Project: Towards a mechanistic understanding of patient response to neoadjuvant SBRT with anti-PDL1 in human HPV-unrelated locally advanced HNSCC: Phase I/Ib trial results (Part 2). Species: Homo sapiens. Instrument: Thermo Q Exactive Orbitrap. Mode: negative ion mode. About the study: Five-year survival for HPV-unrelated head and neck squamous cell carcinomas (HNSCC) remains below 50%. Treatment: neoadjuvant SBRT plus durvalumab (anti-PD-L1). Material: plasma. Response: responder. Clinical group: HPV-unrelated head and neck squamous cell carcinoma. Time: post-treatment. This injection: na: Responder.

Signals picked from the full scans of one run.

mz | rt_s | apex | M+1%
118.965 | 65 | 1.8e5 | -
130.982 | 65 | 7.1e4 | 14
224.938 | 65 | 3.2e4 | -
270.975 | 65 | 2.4e4 | -
150.947 | 65 | 1.8e4 | -
248.924 | 65 | 1.4e4 | -
147.963 | 65 | 1.3e4 | -
106.927 | 65 | 1.3e4 | -
238.953 | 65 | 1.1e4 | -
280.920 | 65 | 1.1e4 | -
288.936 | 65 | 1.0e4 | -
142.965 | 65 | 9.8e3 | -
310.931 | 65 | 9.6e3 | -
212.932 | 65 | 9.4e3 | -
164.038 | 65 | 9.3e3 | -
282.916 | 65 | 8.9e3 | -
178.932 | 65 | 8.8e3 | -
232.946 | 65 | 7.8e3 | -
208.960 | 66 | 2.9e4 | -
296.953 | 66 | 1.7e4 | -
196.943 | 66 | 1.6e4 | -
332.945 | 66 | 1.5e4 | -
155.960 | 66 | 1.4e4 | -
304.950 | 66 | 7.4e3 | -
270.960 | 66 | 6.6e3 | -
358.923 | 66 | 6.4e3 | -
260.941 | 66 | 1.2e4 | -
174.991 | 67 | 8.4e4 | -
136.931 | 67 | 8.0e4 | -
274.972 | 67 | 5.5e4 | -
214.948 | 67 | 4.7e4 | -
138.928 | 67 | 2.3e4 | -
159.978 | 67 | 2.2e4 | -
218.006 | 67 | 2.2e4 | -
290.935 | 67 | 1.9e4 | -
148.948 | 67 | 1.6e4 | -
191.107 | 67 | 1.5e4 | -
170.960 | 67 | 1.5e4 | -
150.953 | 67 | 1.4e4 | -
248.978 | 67 | 1.3e4 | -
264.943 | 67 | 1.1e4 | -
289.937 | 67 | 9.6e3 | -
346.961 | 67 | 9.1e3 | -
150.937 | 67 | 8.7e3 | -
175.951 | 67 | 8.3e3 | -
152.938 | 67 | 8.3e3 | -
180.921 | 67 | 7.6e3 | -
194.056 | 67 | 7.4e3 | -
324.946 | 67 | 7.4e3 | -
144.110 | 67 | 6.9e3 | -
316.967 | 67 | 6.4e3 | -
91.029 | 67 | 2.0e5 | -
282.936 | 67 | 1.7e4 | -
186.953 | 67 | 1.3e4 | -
83.031 | 67 | 1.2e4 | -
129.017 | 67 | 1.1e4 | -
302.952 | 67 | 1.1e4 | -
230.982 | 67 | 1.0e4 | -
284.990 | 67 | 9.3e3 | -
128.070 | 67 | 9.0e3 | -
172.976 | 67 | 8.5e3 | -
234.975 | 68 | 3.8e4 | -
107.925 | 68 | 7.6e3 | -
171.955 | 68 | 7.5e3 | -
318.929 | 68 | 2.9e4 | -
276.919 | 68 | 2.4e4 | -
82.016 | 68 | 1.0e4 | -
226.927 | 68 | 9.2e3 | -
189.077 | 68 | 8.0e3 | -
220.995 | 68 | 7.5e3 | -
190.967 | 69 | 8.5e3 | -
125.054 | 69 | 6.5e3 | -
121.003 | 69 | 1.1e4 | -
107.011 | 70 | 1.1e4 | -
91.029 | 71 | 2.1e5 | -
322.123 | 71 | 8.7e4 | 17
293.942 | 71 | 2.8e4 | -
180.939 | 71 | 1.5e4 | -
200.880 | 71 | 1.3e4 | -
129.018 | 71 | 1.2e4 | -
232.997 | 71 | 9.7e3 | -
115.002 | 71 | 9.1e3 | -
222.955 | 71 | 8.7e3 | -
148.918 | 71 | 8.6e3 | -
388.094 | 71 | 6.9e3 | -
325.818 | 71 | 6.9e3 | -
153.066 | 71 | 6.0e3 | -
152.045 | 71 | 3.9e4 | -
173.046 | 71 | 9.7e3 | -
112.050 | 71 | 8.5e3 | -
144.029 | 71 | 7.3e3 | -
147.920 | 71 | 7.1e3 | -
151.039 | 71 | 6.9e3 | -
162.030 | 72 | 8.6e3 | -
131.035 | 73 | 1.4e4 | -
107.995 | 73 | 1.1e4 | -
266.834 | 73 | 7.8e3 | -
175.963 | 73 | 5.9e3 | -
122.035 | 74 | 1.2e5 | -
107.024 | 74 | 1.2e5 | 5
